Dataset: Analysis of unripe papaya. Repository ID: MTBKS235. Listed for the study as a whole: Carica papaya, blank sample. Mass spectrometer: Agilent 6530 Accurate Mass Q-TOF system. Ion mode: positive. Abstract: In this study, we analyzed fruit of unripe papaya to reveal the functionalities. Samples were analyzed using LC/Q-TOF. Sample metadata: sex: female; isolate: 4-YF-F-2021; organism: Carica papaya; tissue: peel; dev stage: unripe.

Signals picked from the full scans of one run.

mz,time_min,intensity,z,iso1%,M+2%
109.944,2.69,1.4e3,-,-,-
201.007,2.69,1.4e3,-,-,-
172.975,2.69,1.9e3,-,-,-
89.940,2.69,1.4e3,-,-,-
142.048,2.70,1.9e3,-,-,-
100.934,2.70,1.8e3,-,-,-
76.040,2.70,1.7e3,-,-,-
176.930,2.71,1.4e3,-,-,-
186.962,2.71,2.1e3,-,-,-
307.086,2.72,2.8e3,-,-,-
88.932,2.73,2.3e3,-,-,-
275.097,2.73,1.8e3,-,-,-
184.984,2.73,1.2e3,-,-,-
160.060,2.73,2.2e3,-,-,-
143.960,2.73,1.7e3,-,-,-
314.087,2.73,1.2e3,-,-,-
142.047,2.74,2.1e3,-,-,-
200.127,2.74,1.6e3,-,-,-
175.108,2.74,2.6e3,-,-,-
238.070,2.74,2.1e3,-,-,-
130.048,2.74,1.2e3,-,-,-
175.016,2.75,1.3e3,-,-,-
201.005,2.75,1.2e3,-,-,-
142.050,2.76,1.8e3,-,-,-
226.071,2.77,1.4e3,-,-,-
159.968,2.77,1.4e3,-,-,-
249.995,2.78,1.3e3,-,-,-
137.964,2.78,1.2e3,-,-,-
256.080,2.79,2.2e3,-,-,-
959.965,2.79,1.6e3,-,-,-
133.064,2.79,1.4e3,-,-,-
193.930,2.80,2.1e3,-,-,-
172.974,2.81,1.6e3,-,-,-
247.129,2.81,2.0e3,-,-,-
312.110,2.82,1.8e3,-,-,-
126.967,2.83,1.4e3,-,-,-
133.063,2.84,1.5e3,-,-,-
175.016,2.84,1.3e3,-,-,-
112.958,2.84,2.1e3,-,-,-
199.999,2.84,2.3e3,-,-,-
99.968,2.84,1.3e3,-,-,-
959.964,2.85,1.7e3,-,-,-
156.968,2.85,1.4e3,-,-,-
142.962,2.86,2.8e3,-,-,-
172.976,2.86,1.7e3,-,-,-
156.971,2.86,1.5e3,-,-,-
114.982,2.86,2.0e3,-,-,-
294.001,2.86,1.3e3,-,-,-
142.052,2.87,1.3e3,-,-,-
388.111,2.87,2.3e3,2,49,-
186.960,2.88,2.4e3,-,-,-
139.967,2.88,1.9e3,-,-,-
156.971,2.89,1.5e3,-,-,-
198.076,2.89,1.7e3,-,-,-
117.935,2.90,2.3e3,-,-,-
122.054,2.91,2.4e3,-,-,-
409.184,2.91,1.5e3,-,-,-
159.967,2.91,1.4e3,-,-,-
337.160,2.91,1.8e3,-,-,-
126.964,2.91,1.4e3,-,-,-
312.112,2.91,1.2e3,-,-,-
351.176,2.92,2.2e3,-,-,-
190.107,2.92,1.6e3,-,-,-
246.143,2.92,1.2e3,-,-,-
304.060,2.92,2.8e3,-,-,-
326.124,2.93,2.0e3,-,-,-
229.153,2.93,1.9e3,-,-,-
207.086,2.93,1.8e3,-,-,-
157.049,2.93,1.3e3,-,-,-
100.937,2.93,1.3e3,-,-,-
235.120,2.93,1.3e3,-,-,-
200.054,2.93,1.5e3,-,-,-
245.079,2.93,1.4e3,-,-,-
428.165,2.93,1.3e3,-,-,-
84.045,2.93,2.1e3,-,-,-
241.155,2.93,1.9e3,-,-,-
446.153,2.93,1.6e3,-,-,-
139.051,2.93,1.5e3,-,-,-
154.966,2.93,1.5e3,-,-,-
260.164,2.94,1.7e3,-,-,-
144.102,2.94,1.5e3,-,-,-
118.085,2.94,1.4e3,-,-,-
122.052,2.94,2.1e3,-,-,-
260.160,2.94,1.9e3,-,-,-
233.148,2.95,2.1e3,-,-,-
381.187,2.95,1.7e3,-,-,-
175.017,2.95,1.3e3,-,-,-
289.055,2.96,2.9e3,-,-,-
247.130,2.98,1.6e3,-,-,-
99.926,2.98,1.6e3,-,-,-
159.968,2.99,1.2e3,-,-,-
130.083,2.99,2.1e3,-,-,-
191.951,2.99,1.5e3,-,-,-
249.996,3.01,1.6e3,-,-,-
130.925,3.01,1.2e3,-,-,-
100.932,3.01,1.2e3,-,-,-
249.994,3.02,1.9e3,-,-,-
229.972,3.03,1.3e3,-,-,-
143.958,3.03,1.2e3,-,-,-
159.971,3.03,1.6e3,-,-,-
203.142,3.03,1.6e3,-,-,-
124.961,3.03,1.3e3,-,-,-
123.044,3.04,2.5e3,-,-,-
137.047,3.04,2.1e3,-,-,-
87.925,3.04,3.0e3,-,-,-
295.152,3.04,1.2e3,-,-,-
149.043,3.04,1.2e3,-,-,-
182.981,3.05,2.9e3,-,-,-
959.967,3.06,1.4e3,-,-,-
172.976,3.06,1.3e3,-,-,-
109.944,3.08,1.4e3,-,-,-
186.963,3.08,1.3e3,-,-,-
130.005,3.09,1.2e3,-,-,-
98.011,3.10,1.5e3,-,-,-
124.963,3.11,1.4e3,-,-,-
191.955,3.11,1.3e3,-,-,-
204.986,3.11,1.2e3,-,-,-
126.966,3.12,1.2e3,-,-,-
203.101,3.13,1.3e3,-,-,-
100.937,3.14,1.4e3,-,-,-
156.971,3.15,1.2e3,-,-,-
122.053,3.16,2.5e3,-,-,-
249.996,3.16,1.8e3,-,-,-
186.966,3.16,1.6e3,-,-,-
959.958,3.17,1.3e3,-,-,-
159.968,3.18,1.3e3,-,-,-
87.100,3.18,1.3e3,-,-,-
114.055,3.18,2.6e3,-,-,-
149.045,3.19,1.7e3,-,-,-
133.066,3.19,1.7e3,-,-,-
143.959,3.19,1.2e3,-,-,-
172.974,3.20,1.4e3,-,-,-
114.982,3.20,1.9e3,-,-,-
99.927,3.21,1.2e3,-,-,-
139.966,3.23,1.9e3,-,-,-
176.930,3.23,2.2e3,-,-,-
959.965,3.23,1.7e3,-,-,-
189.971,3.24,1.2e3,-,-,-
142.054,3.24,1.2e3,-,-,-
99.969,3.24,1.2e3,-,-,-
249.995,3.25,1.9e3,-,-,-
191.953,3.25,1.5e3,-,-,-
111.984,3.26,2.0e3,-,-,-
112.956,3.27,2.1e3,-,-,-
131.930,3.27,1.5e3,-,-,-
89.940,3.27,1.4e3,-,-,-
99.967,3.27,1.2e3,-,-,-
261.108,3.27,1.5e3,-,-,-
100.932,3.31,1.2e3,-,-,-
149.046,3.32,1.2e3,-,-,-
186.961,3.33,2.0e3,-,-,-
172.973,3.33,1.4e3,-,-,-
77.502,3.35,1.5e3,-,-,-
154.967,3.35,1.5e3,-,-,-
139.969,3.35,1.3e3,-,-,-
112.958,3.36,1.7e3,-,-,-
159.966,3.36,1.4e3,-,-,-
154.999,3.37,1.3e3,-,-,-
249.996,3.39,1.6e3,-,-,-
295.159,3.39,1.2e3,-,-,-
100.935,3.40,1.3e3,-,-,-
229.160,3.40,1.7e3,-,-,-
159.972,3.41,1.4e3,-,-,-
193.931,3.41,1.2e3,-,-,-
156.973,3.43,1.2e3,-,-,-
172.969,3.43,1.5e3,-,-,-
99.927,3.43,1.4e3,-,-,-
101.023,3.44,2.3e3,-,-,-
230.990,3.44,1.4e3,-,-,-
100.933,3.45,1.6e3,-,-,-
249.997,3.47,1.7e3,-,-,-
126.966,3.49,1.4e3,-,-,-
117.934,3.50,1.5e3,-,-,-
139.964,3.50,1.5e3,-,-,-
186.962,3.50,1.4e3,-,-,-
249.997,3.51,1.4e3,-,-,-
172.973,3.51,1.3e3,-,-,-
217.116,3.51,1.2e3,-,-,-
176.024,3.51,1.2e3,-,-,-
261.142,3.53,1.2e3,-,-,-
89.940,3.53,1.3e3,-,-,-
176.024,3.55,1.2e3,-,-,-
142.962,3.55,2.3e3,-,-,-
112.957,3.55,2.1e3,-,-,-
100.934,3.55,1.3e3,-,-,-
149.046,3.55,1.4e3,-,-,-
116.979,3.56,1.3e3,-,-,-
156.971,3.56,1.2e3,-,-,-
139.966,3.57,1.8e3,-,-,-
249.995,3.57,1.6e3,-,-,-
261.140,3.57,1.2e3,-,-,-
151.096,3.57,1.3e3,-,-,-
131.930,3.58,1.4e3,-,-,-
149.042,3.58,1.4e3,-,-,-
186.958,3.59,1.9e3,-,-,-
143.959,3.59,1.3e3,-,-,-
191.954,3.59,1.2e3,-,-,-
116.976,3.60,1.4e3,-,-,-
191.956,3.61,1.3e3,-,-,-
99.927,3.63,1.3e3,-,-,-
121.138,3.64,1.5e3,-,-,-
203.139,3.64,1.4e3,-,-,-
193.930,3.64,1.3e3,-,-,-
133.066,3.65,1.3e3,-,-,-
112.958,3.65,2.1e3,-,-,-
186.962,3.67,1.6e3,-,-,-
249.996,3.69,1.9e3,-,-,-
149.044,3.69,1.2e3,-,-,-
98.978,3.70,1.9e3,-,-,-
189.122,3.72,1.7e3,-,-,-
172.975,3.72,1.3e3,-,-,-
100.939,3.73,1.4e3,-,-,-
116.978,3.73,1.3e3,-,-,-
186.960,3.74,1.7e3,-,-,-
100.935,3.74,1.3e3,-,-,-
156.970,3.75,1.4e3,-,-,-
77.502,3.76,1.3e3,-,-,-
159.968,3.77,1.6e3,-,-,-
131.930,3.77,1.5e3,-,-,-
129.969,3.77,1.2e3,-,-,-
139.965,3.77,1.7e3,-,-,-
143.958,3.79,1.2e3,-,-,-
172.976,3.79,1.5e3,-,-,-
98.982,3.80,2.3e3,-,-,-
142.960,3.81,1.7e3,-,-,-
99.926,3.81,1.2e3,-,-,-
142.962,3.82,1.9e3,-,-,-
146.080,3.83,1.7e3,-,-,-
172.975,3.83,1.5e3,-,-,-
156.973,3.84,1.3e3,-,-,-
140.955,3.85,2.4e3,-,-,-
139.966,3.85,1.5e3,-,-,-
142.052,3.87,1.2e3,-,-,-
122.053,3.89,2.7e3,-,-,-
139.965,3.91,1.7e3,-,-,-
175.017,3.91,1.2e3,-,-,-
959.963,3.93,1.7e3,-,-,-
261.144,3.94,1.6e3,-,-,-
191.952,3.94,1.3e3,-,-,-
156.972,3.95,1.2e3,-,-,-
89.940,3.96,1.2e3,-,-,-
100.938,3.96,1.2e3,-,-,-
143.960,4.00,1.2e3,-,-,-
186.960,4.00,1.8e3,-,-,-
140.955,4.01,2.4e3,-,-,-
116.978,4.01,1.3e3,-,-,-
139.968,4.03,1.4e3,-,-,-
116.978,4.04,1.2e3,-,-,-
100.933,4.05,1.4e3,-,-,-
154.967,4.06,1.2e3,-,-,-
131.931,4.08,1.6e3,-,-,-
98.012,4.08,1.2e3,-,-,-
140.954,4.09,2.4e3,-,-,-
156.971,4.09,1.2e3,-,-,-
139.965,4.11,1.8e3,-,-,-
113.964,4.12,2.6e3,-,-,-
186.957,4.13,2.3e3,-,-,-
98.982,4.13,2.4e3,-,-,-
100.936,4.13,1.3e3,-,-,-
99.926,4.14,1.2e3,-,-,-
100.932,4.17,1.3e3,-,-,-
156.969,4.18,1.2e3,-,-,-
154.966,4.18,1.2e3,-,-,-
959.965,4.19,1.7e3,-,-,-
189.123,4.21,1.3e3,-,-,-
116.980,4.21,1.3e3,-,-,-
172.976,4.21,1.6e3,-,-,-
156.968,4.21,1.2e3,-,-,-
89.940,4.21,1.2e3,-,-,-
129.970,4.22,1.4e3,-,-,-
159.966,4.22,1.2e3,-,-,-
191.955,4.23,1.3e3,-,-,-
186.961,4.25,1.7e3,-,-,-
100.935,4.25,1.3e3,-,-,-
131.931,4.25,1.3e3,-,-,-
140.954,4.29,2.6e3,-,-,-
116.979,4.30,1.4e3,-,-,-
142.962,4.30,2.0e3,-,-,-
186.960,4.30,1.6e3,-,-,-
193.928,4.30,1.2e3,-,-,-
77.502,4.30,1.2e3,-,-,-
139.966,4.31,1.4e3,-,-,-
143.035,4.32,1.3e3,-,-,-
121.139,4.32,1.5e3,-,-,-
249.995,4.33,1.6e3,-,-,-
117.935,4.33,2.5e3,-,-,-
98.981,4.34,1.9e3,-,-,-
100.937,4.35,1.2e3,-,-,-
172.975,4.36,1.3e3,-,-,-
186.957,4.37,1.7e3,-,-,-
143.962,4.40,1.3e3,-,-,-
186.961,4.42,1.6e3,-,-,-
100.936,4.43,1.3e3,-,-,-
271.137,4.43,1.3e3,-,-,-
252.121,4.45,1.6e3,-,-,-
142.965,4.46,1.4e3,-,-,-
154.967,4.46,1.2e3,-,-,-
89.940,4.47,1.3e3,-,-,-
191.954,4.47,1.2e3,-,-,-
126.966,4.47,1.3e3,-,-,-
98.011,4.47,1.2e3,-,-,-
186.960,4.49,1.9e3,-,-,-
156.969,4.49,1.4e3,-,-,-
98.981,4.50,1.9e3,-,-,-
252.121,4.50,1.3e3,-,-,-
156.972,4.50,1.3e3,-,-,-
100.934,4.50,1.2e3,-,-,-
116.978,4.50,1.4e3,-,-,-
172.975,4.51,1.2e3,-,-,-
99.927,4.53,1.4e3,-,-,-
100.935,4.55,1.5e3,-,-,-
140.957,4.57,1.9e3,-,-,-
159.969,4.59,1.6e3,-,-,-
143.960,4.59,1.2e3,-,-,-
694.139,4.60,1.5e3,-,-,-
172.974,4.60,1.2e3,-,-,-
98.982,4.60,2.3e3,-,-,-
176.026,4.61,1.3e3,-,-,-
139.965,4.62,1.6e3,-,-,-
149.044,4.62,1.3e3,-,-,-
186.959,4.62,1.8e3,-,-,-
133.067,4.63,1.4e3,-,-,-
156.971,4.63,1.3e3,-,-,-
112.956,4.65,2.1e3,-,-,-
186.963,4.65,1.5e3,-,-,-
143.034,4.65,1.2e3,-,-,-
121.139,4.66,1.3e3,-,-,-
249.996,4.67,1.8e3,-,-,-
100.936,4.67,1.5e3,-,-,-
112.956,4.68,1.6e3,-,-,-
182.981,4.69,2.6e3,-,-,-
116.980,4.69,1.3e3,-,-,-
131.930,4.70,1.6e3,-,-,-
140.954,4.71,2.3e3,-,-,-
112.959,4.71,1.6e3,-,-,-
129.969,4.72,1.3e3,-,-,-
186.960,4.72,1.6e3,-,-,-
112.957,4.73,2.0e3,-,-,-
100.933,4.74,1.3e3,-,-,-
172.974,4.74,1.4e3,-,-,-
131.933,4.74,1.2e3,-,-,-
191.955,4.75,1.5e3,-,-,-
139.964,4.75,1.3e3,-,-,-
130.086,4.77,1.5e3,-,-,-
108.081,4.77,1.7e3,-,-,-
139.965,4.77,1.5e3,-,-,-
176.930,4.79,1.8e3,-,-,-
91.055,4.80,1.3e3,-,-,-
149.047,4.82,1.2e3,-,-,-
99.928,4.83,1.2e3,-,-,-
130.085,4.84,1.4e3,-,-,-
140.955,4.84,2.3e3,-,-,-
159.969,4.84,1.3e3,-,-,-
98.981,4.85,2.0e3,-,-,-
114.982,4.86,1.8e3,-,-,-
100.935,4.86,1.6e3,-,-,-
70.958,4.87,1.4e3,-,-,-
182.985,4.87,2.3e3,-,-,-
186.960,4.87,2.1e3,-,-,-
109.944,4.88,1.2e3,-,-,-
142.962,4.88,1.8e3,-,-,-
154.966,4.89,1.2e3,-,-,-
77.502,4.89,1.2e3,-,-,-
139.964,4.90,1.4e3,-,-,-
131.930,4.91,1.5e3,-,-,-
143.960,4.92,1.4e3,-,-,-
139.967,4.93,1.5e3,-,-,-
98.977,4.94,1.5e3,-,-,-
100.939,4.94,1.3e3,-,-,-
140.956,4.96,1.9e3,-,-,-
149.044,4.96,1.5e3,-,-,-
249.996,4.97,1.7e3,-,-,-
133.067,4.97,1.2e3,-,-,-
159.971,4.99,1.2e3,-,-,-
131.931,4.99,1.4e3,-,-,-
191.953,4.99,1.2e3,-,-,-
140.955,5.00,2.1e3,-,-,-
109.945,5.01,1.2e3,-,-,-
159.967,5.01,1.3e3,-,-,-
156.970,5.02,1.3e3,-,-,-
139.964,5.03,1.5e3,-,-,-
121.139,5.04,1.5e3,-,-,-
172.973,5.04,1.3e3,-,-,-
122.053,5.06,2.7e3,-,-,-
143.959,5.06,1.2e3,-,-,-
89.940,5.06,1.7e3,-,-,-
186.963,5.06,1.4e3,-,-,-
100.934,5.06,1.2e3,-,-,-
139.967,5.07,1.5e3,-,-,-
175.017,5.07,1.2e3,-,-,-
124.961,5.09,1.4e3,-,-,-
270.131,5.09,1.8e3,-,-,-
142.964,5.10,1.8e3,-,-,-
139.965,5.10,1.6e3,-,-,-
100.935,5.11,1.4e3,-,-,-
186.963,5.12,1.5e3,-,-,-
116.979,5.13,1.2e3,-,-,-
112.960,5.14,1.5e3,-,-,-
249.996,5.14,1.6e3,-,-,-
98.980,5.16,2.1e3,-,-,-
